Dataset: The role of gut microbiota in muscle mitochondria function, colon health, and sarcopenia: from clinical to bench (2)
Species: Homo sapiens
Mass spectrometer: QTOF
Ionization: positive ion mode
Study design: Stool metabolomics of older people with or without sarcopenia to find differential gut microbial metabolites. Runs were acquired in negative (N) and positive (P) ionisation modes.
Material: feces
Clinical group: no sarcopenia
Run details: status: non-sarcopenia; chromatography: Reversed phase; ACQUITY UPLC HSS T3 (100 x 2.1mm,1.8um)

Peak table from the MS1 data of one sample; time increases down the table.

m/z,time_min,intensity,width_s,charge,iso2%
283.2,6.98,3.0e2,7,-,-
413.3,7.00,7.6e2,3,-,-
787.4,7.00,6.2e2,2,-,-
397.1,7.00,5.6e2,3,-,-
416.4,7.00,5.1e2,4,-,-
286.2,7.01,3.3e2,5,-,-
473.3,7.02,3.9e2,2,-,-
515.3,7.02,3.3e2,9,-,-
346.3,7.04,7.4e2,66,-,-
353.2,7.05,9.9e2,3,-,-
533.3,7.05,3.3e2,8,-,-
495.3,7.05,2.6e2,6,-,-
545.3,7.06,4.7e2,43,-,-
253.2,7.07,6.8e2,23,-,-
221.2,7.07,2.8e2,4,-,-
293.2,7.07,1.0e3,43,-,-
89.1,7.07,3.4e2,9,-,-
95.1,7.07,2.8e2,4,-,-
369.1,7.08,7.3e2,3,-,-
189.1,7.09,1.0e3,4,-,-
277.2,7.09,3.1e2,7,-,-
521.3,7.09,2.9e2,4,-,-
593.3,7.10,1.1e3,4,1,-
249.1,7.11,3.7e2,2,-,-
351.2,7.12,1.1e3,31,-,-
617.3,7.13,4.1e2,3,-,-
323.2,7.14,2.8e2,3,-,-
180.1,7.15,5.2e2,2,-,-
330.2,7.16,4.6e2,2,-,-
130.2,7.16,3.9e2,23,-,-
311.2,7.17,6.0e2,35,-,-
328.2,7.17,6.9e2,23,-,-
108.0,7.17,3.6e2,9,-,-
255.2,7.17,3.4e2,34,-,-
425.3,7.18,3.1e2,4,-,-
95.1,7.18,2.8e2,3,-,-
447.3,7.20,8.6e2,10,-,-
535.3,7.20,3.9e2,9,-,-
521.3,7.20,2.8e2,5,-,-
493.3,7.21,6.7e2,11,-,-
81.1,7.21,3.2e2,7,-,-
429.2,7.22,1.2e3,3,-,-
491.3,7.22,6.4e2,7,-,-
515.3,7.22,3.3e2,2,-,-
256.3,7.22,1.3e3,4,-,-
520.3,7.22,4.8e2,4,-,-
563.4,7.22,4.0e2,10,-,-
373.3,7.23,1.1e3,4,-,-
355.3,7.23,5.1e2,2,-,-
380.3,7.24,4.2e2,2,-,-
489.3,7.24,4.0e2,3,-,-
518.3,7.24,3.5e2,4,-,-
507.4,7.24,3.0e2,6,-,-
411.3,7.25,5.9e2,3,-,-
95.1,7.26,3.6e2,9,-,-
353.1,7.28,1.6e3,3,-,-
258.3,7.28,7.6e2,3,-,-
323.2,7.28,2.6e2,4,-,-
108.0,7.29,3.5e2,11,-,-
369.3,7.31,8.8e2,5,-,-
339.0,7.31,5.5e2,76,-,-
158.0,7.31,3.9e2,40,-,-
89.1,7.31,3.6e2,15,-,-
275.2,7.31,3.1e2,3,-,-
286.2,7.31,2.8e2,3,-,-
390.4,7.32,1.1e3,4,1,-
475.3,7.32,8.3e2,3,-,-
263.0,7.32,5.1e2,23,-,-
228.2,7.32,3.6e2,3,-,-
369.2,7.32,3.4e2,29,-,-
345.1,7.32,9.4e2,4,-,-
354.1,7.33,1.0e3,3,-,-
288.3,7.33,7.8e2,5,-,-
307.2,7.33,3.4e2,7,-,-
105.0,7.34,5.7e2,12,-,-
130.2,7.34,3.6e2,3,-,-
432.2,7.35,9.9e2,3,-,-
513.3,7.35,7.3e2,3,-,-
119.1,7.35,5.9e2,3,-,-
453.2,7.35,4.9e2,2,-,-
531.4,7.35,2.8e2,2,-,-
349.3,7.37,4.8e2,3,-,-
319.2,7.37,5.2e2,2,-,-
389.3,7.37,4.0e2,3,-,-
335.2,7.41,6.1e2,40,-,-
329.0,7.42,3.7e2,4,-,-
327.0,7.43,3.9e2,2,-,-
507.4,7.43,3.5e2,7,-,-
465.3,7.43,3.4e2,4,-,-
521.3,7.44,5.3e2,5,-,-
563.4,7.44,3.6e2,5,-,-
718.3,7.44,3.5e2,3,-,-
533.3,7.45,4.8e2,17,-,-
547.4,7.45,4.1e2,21,-,-
807.6,7.46,8.8e2,2,-,-
415.3,7.46,7.5e2,3,-,-
489.3,7.46,4.4e2,5,-,-
375.3,7.46,4.3e2,2,-,-
515.3,7.46,2.7e2,2,-,-
475.3,7.47,3.8e2,11,-,-
425.3,7.47,3.1e2,6,-,-
364.3,7.48,3.0e2,10,-,-
223.2,7.49,3.2e2,6,-,-
130.2,7.49,3.2e2,8,-,-
228.2,7.49,3.0e2,7,-,-
286.2,7.49,2.7e2,6,-,-
581.2,7.50,7.3e2,3,1,-
251.2,7.50,5.5e2,25,-,-
355.1,7.51,7.7e2,3,-,-
453.3,7.51,6.7e2,3,-,-
321.2,7.52,3.9e2,5,-,-
108.0,7.52,3.9e2,9,-,-
297.2,7.52,3.6e2,8,-,-
337.2,7.52,3.9e2,2,-,-
727.3,7.52,3.5e2,2,-,-
595.3,7.53,1.2e3,3,1,-
269.2,7.53,1.0e3,19,-,-
291.2,7.53,8.4e2,18,-,-
449.3,7.53,7.7e2,5,-,-
649.4,7.53,6.3e2,3,-,-
281.2,7.53,5.7e2,10,-,-
479.3,7.53,5.3e2,24,-,-
535.3,7.53,5.1e2,9,-,-
545.3,7.53,4.0e2,10,-,-
81.1,7.53,3.5e2,11,-,-
517.3,7.54,1.1e3,12,1,-
497.3,7.54,9.6e2,3,-,-
451.3,7.54,5.2e2,12,-,-
495.3,7.54,4.9e2,12,-,-
375.3,7.54,4.8e2,2,-,-
517.3,7.54,4.3e2,10,-,-
477.3,7.54,4.1e2,13,-,-
427.3,7.54,3.9e2,3,-,-
473.3,7.56,1.0e3,10,-,-
421.3,7.57,8.2e2,4,-,-
407.3,7.57,4.6e2,3,-,-
768.5,7.58,1.2e3,2,-,-
789.5,7.58,5.9e2,2,-,-
474.2,7.58,5.4e2,3,-,-
434.3,7.58,3.9e2,3,-,-
339.2,7.60,9.9e2,2,-,-
383.1,7.60,6.8e2,2,-,-
158.0,7.60,4.7e2,7,-,-
258.3,7.60,4.2e2,3,-,-
159.0,7.60,3.0e2,8,-,-
130.2,7.61,3.2e2,2,-,-
281.2,7.61,3.6e2,3,-,-
498.2,7.63,1.1e3,5,1,-
862.5,7.63,4.1e2,3,-,-
882.5,7.64,1.2e3,4,1,-
904.5,7.64,5.7e2,4,-,-
605.4,7.65,1.0e3,2,-,-
605.9,7.65,7.2e2,2,-,-
925.4,7.65,3.2e2,2,-,-
309.3,7.66,1.7e3,4,-,-
351.3,7.66,4.0e2,7,-,-
861.5,7.66,6.8e2,4,-,-
890.5,7.67,1.1e3,4,-,-
514.2,7.67,5.0e2,4,-,-
716.5,7.71,2.4e2,3,-,-
107.1,7.72,9.1e2,3,-,-
91.1,7.73,1.2e3,4,-,-
460.3,7.73,1.2e3,4,-,-
846.4,7.73,1.0e3,2,1,-
446.3,7.73,7.1e2,3,-,-
295.1,7.73,5.9e2,4,-,-
397.2,7.73,4.8e2,3,-,-
473.3,7.75,9.7e2,4,1,-
547.3,7.76,8.2e2,4,-,-
825.5,7.76,1.1e3,2,1,-
497.3,7.77,4.2e2,2,-,-
451.3,7.77,2.9e2,7,-,-
466.4,7.79,1.2e3,4,1,-
473.3,7.79,4.9e2,10,-,-
449.3,7.79,3.7e2,4,-,-
512.2,7.79,3.4e2,2,-,-
515.3,7.79,3.1e2,11,-,-
859.6,7.80,1.5e3,3,1,-
496.2,7.80,1.0e3,3,-,-
491.3,7.80,2.9e2,5,-,-
353.3,7.81,4.5e2,3,-,-
288.3,7.81,3.3e2,4,-,-
81.0,7.81,2.4e2,3,-,-
519.3,7.81,1.8e3,7,1,22
479.3,7.81,5.5e2,27,-,-
471.3,7.81,3.4e2,3,-,-
497.3,7.82,5.1e2,4,-,-
449.3,7.82,4.2e2,2,-,-
431.3,7.82,3.2e2,2,-,-
561.3,7.83,2.5e2,5,-,-
337.2,7.84,1.5e3,4,-,-
346.3,7.84,2.9e2,5,-,-
302.3,7.85,1.5e3,18,1,-
269.2,7.85,8.2e2,20,-,-
291.2,7.85,7.9e2,16,-,-
333.2,7.85,5.9e2,31,-,-
346.3,7.85,5.1e2,30,-,-
517.3,7.85,4.7e2,23,-,-
295.2,7.86,6.9e2,20,-,-
455.4,7.86,6.2e2,2,-,-
